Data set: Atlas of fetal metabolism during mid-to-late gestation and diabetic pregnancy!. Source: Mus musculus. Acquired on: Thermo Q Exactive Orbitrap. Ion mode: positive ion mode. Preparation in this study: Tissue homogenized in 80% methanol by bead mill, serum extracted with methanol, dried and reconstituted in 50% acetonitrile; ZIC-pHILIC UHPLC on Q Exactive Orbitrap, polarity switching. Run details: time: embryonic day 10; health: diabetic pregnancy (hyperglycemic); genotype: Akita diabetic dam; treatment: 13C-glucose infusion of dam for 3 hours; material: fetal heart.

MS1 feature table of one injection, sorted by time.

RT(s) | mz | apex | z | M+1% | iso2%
423 | 255.1172 | 3.3e4 | - | - | -
423 | 196.0065 | 2.8e4 | - | - | -
425 | 181.0895 | 2.9e5 | - | - | -
425 | 192.1590 | 2.6e5 | - | - | -
425 | 141.0291 | 2.6e5 | - | - | -
425 | 145.0492 | 2.2e5 | - | - | -
425 | 182.0931 | 1.9e5 | - | - | -
425 | 290.1337 | 1.7e5 | - | - | -
425 | 183.0964 | 1.7e5 | - | - | -
425 | 163.0597 | 1.6e5 | - | - | -
425 | 252.0707 | 1.5e5 | - | - | -
425 | 178.1071 | 1.5e5 | - | - | -
425 | 142.0471 | 1.4e5 | - | - | -
425 | 151.0693 | 1.2e5 | - | - | -
425 | 228.1071 | 1.2e5 | - | - | -
425 | 162.0757 | 1.0e5 | - | - | -
425 | 188.1277 | 1.0e5 | - | - | -
425 | 144.0652 | 9.6e4 | - | - | -
425 | 157.0353 | 8.3e4 | - | - | -
425 | 212.1114 | 8.1e4 | - | - | -
425 | 178.0706 | 7.9e4 | - | - | -
425 | 189.0753 | 7.6e4 | - | - | -
425 | 120.0609 | 7.5e4 | - | - | -
425 | 258.1680 | 7.4e4 | - | - | -
425 | 223.0807 | 7.4e4 | - | - | -
425 | 187.0960 | 7.3e4 | - | - | -
425 | 208.1174 | 7.2e4 | - | - | -
425 | 143.0697 | 7.1e4 | - | - | -
425 | 170.1171 | 6.9e4 | - | - | -
425 | 216.0860 | 6.3e4 | - | - | -
425 | 210.0968 | 6.2e4 | - | - | -
425 | 121.0625 | 6.1e4 | - | - | -
425 | 218.1017 | 5.7e4 | - | - | -
425 | 229.1115 | 5.2e4 | - | - | -
425 | 233.1125 | 5.2e4 | - | - | -
425 | 161.0917 | 4.8e4 | - | - | -
425 | 212.1380 | 4.6e4 | - | - | -
425 | 196.0804 | 4.0e4 | - | - | -
425 | 173.0805 | 3.8e4 | - | - | -
425 | 194.1019 | 3.6e4 | - | - | -
